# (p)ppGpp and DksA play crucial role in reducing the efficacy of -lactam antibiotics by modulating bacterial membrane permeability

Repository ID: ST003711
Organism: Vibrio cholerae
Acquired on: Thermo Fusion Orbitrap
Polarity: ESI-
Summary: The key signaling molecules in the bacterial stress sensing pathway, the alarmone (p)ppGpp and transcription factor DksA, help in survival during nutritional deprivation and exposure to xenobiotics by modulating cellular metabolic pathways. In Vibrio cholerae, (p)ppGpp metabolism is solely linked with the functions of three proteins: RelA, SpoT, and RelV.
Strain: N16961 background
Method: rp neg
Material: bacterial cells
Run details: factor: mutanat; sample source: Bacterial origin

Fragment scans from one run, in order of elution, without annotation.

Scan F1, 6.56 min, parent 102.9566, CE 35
large at m/z 85.7166 / 75.7557 / 68.8535 / 99.4447 / 83.1754 / 82.0386 / 77.8402 / 60.3068.

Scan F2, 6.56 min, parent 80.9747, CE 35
large at m/z 50.1745 / 55.3280 / 51.1905 / 71.2773 / 71.8689.

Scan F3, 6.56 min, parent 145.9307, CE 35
large at m/z 61.9879 / 80.4972 / 69.4887 / 90.6001 / 50.4203 / 82.1263 / 62.2229 / 74.2016 / 75.1485 / 61.3643.

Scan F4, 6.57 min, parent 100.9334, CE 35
large at m/z 65.9495 / 90.7381 / 66.4758 / 66.4737 / 83.4092 / 85.7147 / 84.8986 / 72.4194 / 53.6870 / 66.0393.

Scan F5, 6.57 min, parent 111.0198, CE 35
large at m/z 69.0863 / 79.9568 / 80.0400 / 77.9634.

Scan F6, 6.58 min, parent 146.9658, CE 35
large at m/z 61.9881.

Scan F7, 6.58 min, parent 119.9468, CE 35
large at m/z 61.9881.
medium at m/z 51.0170 / 68.9837 / 94.9026.

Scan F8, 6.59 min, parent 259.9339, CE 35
large at m/z 61.9881 / 191.9459 / 223.8392.
medium at m/z 163.9507 / 221.8429 / 231.8242 / 68.9872 / 78.9134.

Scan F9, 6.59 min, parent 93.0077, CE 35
large at m/z 60.8670 / 87.8372 / 72.0642 / 58.0350 / 84.2869 / 77.4975 / 74.6639 / 51.6571 / 83.8110 / 68.5248.

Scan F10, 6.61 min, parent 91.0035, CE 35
large at m/z 87.7030 / 74.0126 / 67.7598 / 81.6252.

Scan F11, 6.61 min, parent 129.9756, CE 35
large at m/z 61.9881.
small at m/z 120.7349 / 81.4071.

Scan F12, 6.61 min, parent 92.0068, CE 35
large at m/z 76.6317 / 74.8519 / 65.9488 / 83.0340 / 51.6729 / 50.9678 / 50.7117.

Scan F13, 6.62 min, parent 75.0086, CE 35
large at m/z 75.0083 / 60.1073.
medium at m/z 57.8444 / 59.5014 / 67.2954 / 68.6562 / 66.5419 / 57.2566.

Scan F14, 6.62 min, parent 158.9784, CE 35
large at m/z 102.9884 / 130.9833.
medium at m/z 68.9953 / 97.0654.

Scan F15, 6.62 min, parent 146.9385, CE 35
large at m/z 61.9881.

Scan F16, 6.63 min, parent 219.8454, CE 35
large at m/z 189.0209 / 172.9018 / 94.0657 / 69.8792.

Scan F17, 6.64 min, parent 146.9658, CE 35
large at m/z 61.9881.

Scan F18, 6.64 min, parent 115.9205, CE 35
large at m/z 99.9252 / 115.9201 / 88.0564 / 64.0637.

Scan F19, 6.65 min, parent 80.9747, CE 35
large at m/z 53.2855 / 66.3600 / 53.5228.

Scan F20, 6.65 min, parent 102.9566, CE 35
large at m/z 86.1011 / 75.9755.

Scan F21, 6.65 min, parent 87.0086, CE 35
large at m/z 74.7464.

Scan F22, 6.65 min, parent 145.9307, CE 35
large at m/z 61.9879 / 54.9149 / 69.1027 / 141.9019.
medium at m/z 52.8935 / 93.9423.

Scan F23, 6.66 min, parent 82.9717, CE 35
large at m/z 77.5327 / 65.0280.

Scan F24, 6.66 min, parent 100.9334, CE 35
large at m/z 69.1196 / 93.4571 / 79.8322 / 69.5291 / 68.1512.

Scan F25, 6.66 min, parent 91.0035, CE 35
large at m/z 63.6898 / 76.1618 / 66.2535 / 53.1360.

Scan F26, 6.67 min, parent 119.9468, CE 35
large at m/z 61.9881.
medium at m/z 115.9117 / 80.8308 / 67.4792 / 55.4288 / 62.8642 / 107.0182 / 94.6129 / 55.8310.

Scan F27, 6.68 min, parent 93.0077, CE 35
large at m/z 77.1732 / 57.7877 / 74.9551 / 55.3481 / 50.2455 / 53.0283 / 53.6762.

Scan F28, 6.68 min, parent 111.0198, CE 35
large at m/z 79.9569 / 52.0461 / 65.2531 / 81.5804 / 66.1400.

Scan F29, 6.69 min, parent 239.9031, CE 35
large at m/z 142.8162 / 51.0853 / 148.5505 / 53.1999 / 213.5032 / 134.1484 / 199.6453 / 140.5549 / 84.6214 / 50.8212.

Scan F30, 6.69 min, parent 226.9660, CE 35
large at m/z 130.9834 / 142.9920 / 102.9882 / 92.9953 / 162.9984 / 158.9780.
medium at m/z 150.0053 / 149.9857 / 150.0118 / 70.0503.
